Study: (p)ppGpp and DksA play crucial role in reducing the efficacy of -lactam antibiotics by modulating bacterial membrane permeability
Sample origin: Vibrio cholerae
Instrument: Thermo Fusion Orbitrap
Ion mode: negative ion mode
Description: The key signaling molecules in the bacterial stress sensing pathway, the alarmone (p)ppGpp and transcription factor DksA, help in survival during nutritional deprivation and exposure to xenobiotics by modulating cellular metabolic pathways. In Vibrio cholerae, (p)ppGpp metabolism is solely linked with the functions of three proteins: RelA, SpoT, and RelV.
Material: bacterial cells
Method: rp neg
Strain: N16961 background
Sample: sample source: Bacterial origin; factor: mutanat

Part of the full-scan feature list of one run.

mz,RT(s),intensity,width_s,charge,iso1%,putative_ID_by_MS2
190.9284,3,3.2e6,10,1,3,
146.9385,3,2.5e6,8,1,2,
336.8589,3,1.4e6,6,-,-,
224.9088,3,5.3e5,8,-,-,
207.9186,3,4.6e5,10,-,-,
102.9486,3,3.4e5,8,-,-,
307.8561,3,2.7e5,6,-,-,
188.9331,3,2.0e5,10,-,-,
386.8413,3,1.8e5,8,-,-,
163.9287,3,1.7e5,10,-,-,
352.8536,3,1.7e5,6,-,-,
144.9432,3,1.5e5,8,-,-,
189.9316,3,1.1e5,17,-,-,
123.9463,3,1.0e5,6,-,-,
103.9201,3,1.0e5,8,-,-,
321.8723,3,8.1e4,8,-,-,
145.9416,3,8.1e4,15,-,-,
349.8672,3,6.8e4,11,-,-,
420.8413,3,6.7e4,11,-,-,
191.9289,3,6.6e4,10,-,-,
147.9390,3,5.3e4,8,-,-,
104.9279,3,4.1e4,8,-,-,
472.8337,7,4.1e4,18,-,-,
146.9233,17,8.5e4,20,-,-,
160.8420,19,4.0e4,28,-,-,
132.8677,21,1.3e5,19,-,-,
134.8647,21,8.0e4,19,-,-,
134.8659,21,5.1e4,19,-,-,
162.8390,21,4.0e4,25,-,-,
93.0077,24,4.3e4,14,-,-,
243.8995,26,1.3e5,11,-,-,
146.9233,26,9.7e4,12,-,-,
122.0246,26,5.2e4,28,-,-,
245.8949,26,5.1e4,12,-,-,
194.9243,26,4.3e4,23,-,-,
116.9284,28,7.0e5,16,-,-,
207.9312,28,2.5e5,16,1,3,
117.9285,28,7.8e4,16,-,-,
285.9087,28,5.2e4,14,-,-,
252.9164,28,4.3e4,14,-,-,
235.9262,30,4.8e5,16,1,4,
145.9307,30,1.7e5,16,-,-,
256.9553,30,7.0e4,28,-,-,
239.9032,30,6.6e4,16,-,-,
158.9784,31,1.5e6,5,1,12,
174.9560,31,8.2e5,7,-,-,
130.9835,31,2.5e5,7,-,-,
175.9686,31,1.6e5,7,-,-,
275.9062,31,1.1e5,5,-,-,
225.8974,31,9.2e4,9,-,-,
115.9205,31,8.1e4,9,-,-,
148.9496,31,7.7e4,9,-,-,
215.8685,31,6.5e4,9,-,-,
306.9393,31,6.4e4,5,-,-,
304.9090,31,5.8e4,5,-,-,
146.9612,31,5.2e4,7,1,9,
217.8656,31,4.6e4,7,-,-,
226.9660,33,5.3e5,7,1,11,
242.9436,33,2.0e5,5,-,-,
129.9756,33,1.9e5,7,-,-,
243.9563,33,8.3e4,5,-,-,
112.9854,35,7.8e6,7,1,2,
248.9606,35,4.6e6,5,-,-,
316.9480,35,3.9e6,5,-,-,
180.9730,35,1.4e6,5,-,-,
362.9410,35,3.3e5,5,-,-,
102.9566,37,3.4e6,5,-,-,
104.9537,37,1.2e6,5,-,-,
228.9029,37,7.6e5,9,-,-,
164.9569,37,3.5e5,7,-,-,
92.9279,40,9.1e6,7,-,-,
94.9249,40,6.1e6,7,-,-,
268.8011,40,3.4e6,5,-,-,
270.7981,40,2.1e6,5,-,-,
266.8041,40,2.1e6,5,-,-,
152.8836,40,1.9e6,7,-,-,
150.8865,40,1.8e6,7,-,-,
210.8423,40,1.6e6,5,-,-,
208.8453,40,1.2e6,5,-,-,
96.9219,40,9.8e5,7,-,-,
212.8394,40,7.4e5,5,-,-,
154.8806,40,6.1e5,7,-,-,
108.9018,40,3.2e5,7,-,-,
110.8989,40,2.1e5,7,-,-,
272.8427,40,1.5e5,9,-,-,
80.9747,42,3.2e6,9,1,1,
204.0045,42,2.9e6,5,-,-,
225.9865,42,1.4e6,5,-,-,
134.8945,42,1.1e6,5,-,-,
206.0015,42,9.2e5,5,-,-,
154.9281,42,9.2e5,7,-,-,
214.0486,42,4.9e5,5,-,-,
227.9836,42,4.7e5,5,-,-,
212.8869,42,3.7e5,7,-,-,
160.8420,42,3.4e5,16,-,-,
162.8390,42,3.3e5,16,-,-,
136.8916,42,3.2e5,5,-,-,
156.9252,42,2.9e5,7,-,-,
153.8685,42,2.8e5,7,-,-,
214.8839,42,2.3e5,7,-,-,
286.9707,42,1.6e5,5,-,-,
155.8655,42,1.6e5,7,-,-,
228.9651,42,1.3e5,7,-,-,
135.8947,42,1.3e5,5,-,-,
316.9812,42,1.3e5,7,-,-,
164.8361,42,1.1e5,9,-,-,
145.0618,42,7.9e4,5,-,-,
303.0019,42,6.4e4,7,-,-,
136.9176,42,5.5e4,9,-,-,
132.0301,42,5.4e4,5,-,-,
274.8873,42,5.3e4,9,-,-,
288.9677,42,4.9e4,5,-,-,
132.9001,42,4.7e4,5,-,-,
230.9622,42,4.1e4,5,-,-,
318.9784,42,4.0e4,5,-,-,
146.0458,44,2.0e7,7,1,5,C5H9NO4 [M-H]-
197.8081,44,6.1e6,11,-,-,
195.8112,44,4.6e6,11,-,-,
199.8050,44,2.9e6,11,-,-,
128.0352,44,1.4e6,7,-,-,
96.9694,44,1.3e6,9,-,-,H2O4P-
215.0328,44,1.1e6,7,-,-,
229.0120,44,1.0e6,7,1,6,C5H10O8P-
245.0433,44,8.4e5,7,-,-,C6H14O8P-
171.0063,44,8.4e5,7,1,3,
259.0226,44,6.9e5,7,1,6,
201.8020,44,6.5e5,11,-,-,
237.0617,44,5.8e5,7,-,-,C8H13O8-
132.9462,44,4.7e5,7,-,-,
300.0492,44,4.5e5,7,-,-,
217.0299,44,3.7e5,7,-,-,
193.8157,44,2.9e5,11,-,-,
194.9466,44,2.4e5,5,-,-,
134.9432,44,1.7e5,7,-,-,
78.9589,44,1.5e5,11,-,-,
172.8425,44,1.5e5,7,-,-,
198.8084,44,1.4e5,11,-,-,
176.9360,44,1.2e5,5,-,-,
318.0597,44,1.1e5,5,-,-,
168.9907,44,1.1e5,9,-,-,
270.9109,44,1.0e5,5,-,-,
196.8114,44,9.1e4,12,-,-,
326.9891,44,7.7e4,5,-,-,
203.0822,44,7.2e4,16,-,-,
216.9286,44,7.2e4,11,-,-,
272.9080,44,6.5e4,5,-,-,
211.0014,44,5.1e4,5,-,-,
221.8344,44,4.6e4,7,-,-,
289.0332,44,4.0e4,11,-,-,
213.0170,46,2.3e5,5,-,-,C5H10O7P-
565.0482,46,6.9e4,14,-,-,
179.0561,46,5.5e4,7,-,-,
162.8423,46,4.0e4,11,-,-,
606.0747,47,8.5e5,11,1,18,
233.0781,47,6.1e5,7,-,-,
173.0568,47,2.7e5,5,-,-,
256.0596,47,2.6e5,7,1,10,
177.0405,47,2.5e5,5,-,-,
185.0222,47,1.8e5,7,-,-,C4H10O6P-
255.0600,47,5.3e4,7,-,-,
142.9750,47,4.1e4,23,-,-,
377.0859,49,2.7e6,7,1,14,
387.1146,49,1.9e6,5,1,14,
322.0448,49,1.6e6,7,1,10,
558.0646,49,9.8e5,7,1,15,C15H22N5O14P2-
341.1091,49,4.6e5,5,1,12,
205.8397,49,3.0e5,27,1,3,
105.0192,49,2.3e5,7,-,-,C3H5O4-
439.0860,49,2.2e5,7,-,-,
435.0431,49,1.4e5,11,1,12,
404.1048,49,1.0e5,5,-,-,
209.8338,49,9.6e4,25,-,-,
426.0225,49,8.5e4,11,-,-,
445.0734,49,8.2e4,5,-,-,
618.0860,49,7.9e4,7,1,17,
380.0034,49,7.6e4,5,-,-,
687.1074,49,5.8e4,7,1,25,
421.0057,49,5.6e4,5,-,-,
420.0217,49,5.5e4,5,-,-,
161.8498,49,4.7e4,25,-,-,
163.8469,49,4.6e4,23,-,-,
201.0881,49,4.2e4,5,-,-,
125.8730,49,4.1e4,39,-,-,
323.0288,51,2.3e6,7,1,10,
460.2051,51,1.9e5,7,-,-,C18H30N5O9-
87.0086,51,1.3e5,18,-,-,
225.8974,51,9.2e4,81,-,-,
247.0938,51,6.0e4,7,-,-,
455.1022,51,5.4e4,7,-,-,
217.0831,51,4.5e4,7,-,-,
155.0097,53,3.2e5,7,-,-,
456.0664,53,5.2e4,5,-,-,
133.0141,54,5.3e6,12,1,4,C4H5O5-
115.0035,54,4.5e5,11,1,4,
257.8792,54,2.7e5,11,-,-,
190.9729,54,2.2e5,9,-,-,
289.0179,54,2.2e5,11,-,-,
221.9025,54,1.8e5,11,1,4,
259.8763,54,1.7e5,11,1,4,
218.8172,54,9.7e4,7,-,-,
